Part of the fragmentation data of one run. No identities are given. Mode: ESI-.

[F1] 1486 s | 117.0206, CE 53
strong (>30%): 99.9265 75.9141 86.0810
medium (5-30%): 64.0759

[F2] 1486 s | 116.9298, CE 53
strong (>30%): 116.9299 99.9270 100.9265 84.1045

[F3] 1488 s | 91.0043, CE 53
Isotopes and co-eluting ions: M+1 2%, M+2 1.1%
strong (>30%): 80.0907 77.0477 65.8831

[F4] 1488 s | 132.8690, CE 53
strong (>30%): 132.8692
medium (5-30%): 109.0840 107.1452 117.9970 78.9136 53.9984 59.0546

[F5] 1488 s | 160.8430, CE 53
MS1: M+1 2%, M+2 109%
strong (>30%): 160.8430
medium (5-30%): 89.6745 73.0294 122.5166 68.7520

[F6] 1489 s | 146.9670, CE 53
strong (>30%): 61.9883
weak (<5%): 89.0248

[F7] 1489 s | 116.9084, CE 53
strong (>30%): 99.9267 73.0298 64.2869 94.5503 60.4458 53.1283

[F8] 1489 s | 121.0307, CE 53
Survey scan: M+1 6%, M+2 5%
strong (>30%): 121.0308
medium (5-30%): 53.7088 67.1313 59.1508 50.4228

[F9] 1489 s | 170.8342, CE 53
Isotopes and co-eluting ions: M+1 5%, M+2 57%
strong (>30%): 170.8341 137.2437 125.8118 108.2066 68.9425 58.2653 50.1112 50.2450

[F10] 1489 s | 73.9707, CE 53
strong (>30%): 60.0597

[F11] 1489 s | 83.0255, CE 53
strong (>30%): 83.0258 69.9631 58.1695 66.5475 58.7746

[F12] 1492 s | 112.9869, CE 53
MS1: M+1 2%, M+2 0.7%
strong (>30%): 68.9958
medium (5-30%): 71.0585 67.0882 75.9544

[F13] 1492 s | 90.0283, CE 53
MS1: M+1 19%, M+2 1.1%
strong (>30%): 90.0285
medium (5-30%): 81.8178
weak (<5%): 55.7241 61.3180 56.4156

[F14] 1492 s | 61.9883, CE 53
strong (>30%): 61.9882

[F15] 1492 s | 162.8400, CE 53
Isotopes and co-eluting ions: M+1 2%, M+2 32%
strong (>30%): 162.8397
medium (5-30%): 52.1021 94.8850 79.4107 55.8676

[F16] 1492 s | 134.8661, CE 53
strong (>30%): 134.8668
medium (5-30%): 89.0253 70.5847 115.7411 77.8170 64.3169

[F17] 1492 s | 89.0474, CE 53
strong (>30%): 71.0139 87.0092

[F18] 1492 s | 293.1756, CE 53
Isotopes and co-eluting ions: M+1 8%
strong (>30%): 221.1573 100.5462 193.8785 56.4723 88.6963 85.2909

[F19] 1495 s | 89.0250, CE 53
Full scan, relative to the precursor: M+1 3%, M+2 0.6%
strong (>30%): 89.0250
weak (<5%): 71.0140 87.0093

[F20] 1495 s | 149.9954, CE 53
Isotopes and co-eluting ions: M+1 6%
strong (>30%): 149.9966 62.7738 136.8384 104.9076 60.2466 95.1839

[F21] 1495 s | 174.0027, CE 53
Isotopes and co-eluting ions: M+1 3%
strong (>30%): 61.9882
medium (5-30%): 102.9892 155.8885 78.2862 89.7735 122.1697

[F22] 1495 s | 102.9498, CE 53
strong (>30%): 59.0138 73.0297 57.0345 85.0556 66.9707 62.9071

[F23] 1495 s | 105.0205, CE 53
strong (>30%): 75.4175 58.1279 66.3051 75.9820 57.4705

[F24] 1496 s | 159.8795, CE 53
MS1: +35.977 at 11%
strong (>30%): 77.9230 57.9757 106.8529 62.8580 80.7935 58.6312 62.7799

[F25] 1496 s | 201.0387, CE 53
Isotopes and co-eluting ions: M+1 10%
strong (>30%): 89.0251
medium (5-30%): 198.5322 157.0372 140.2173 78.4034 188.3962 146.0782 70.5703 82.6132

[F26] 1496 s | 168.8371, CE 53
strong (>30%): 57.7147 135.6281 113.4442 91.9216 149.7907 92.4614 62.0269 70.5205 69.2903 50.2173 69.5202

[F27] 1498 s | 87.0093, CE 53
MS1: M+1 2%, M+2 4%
strong (>30%): 87.0095
medium (5-30%): 60.6927 63.1779

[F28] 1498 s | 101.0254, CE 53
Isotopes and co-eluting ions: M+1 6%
strong (>30%): 74.6416 93.4694 71.3774 60.1161 59.9409 51.0324

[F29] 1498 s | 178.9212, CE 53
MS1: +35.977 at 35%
strong (>30%): 178.9214 95.0483 93.0944 70.9996

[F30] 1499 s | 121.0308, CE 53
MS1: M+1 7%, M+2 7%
strong (>30%): 94.0305 101.6405 114.9242 74.6656 58.4923 58.1533 59.3992 55.7712

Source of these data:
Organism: Rattus norvegicus
Acquired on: Thermo Q Exactive Orbitrap
Sample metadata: time: 3 weeks treatment; dose: 15 mg/kg/day; treatment: fluoxetine; material: serum; health: chronic social isolation (depression model); chromatography: HILIC; SeQuant ZIC-HILIC (150 x 2.1mm,5um)
Dataset: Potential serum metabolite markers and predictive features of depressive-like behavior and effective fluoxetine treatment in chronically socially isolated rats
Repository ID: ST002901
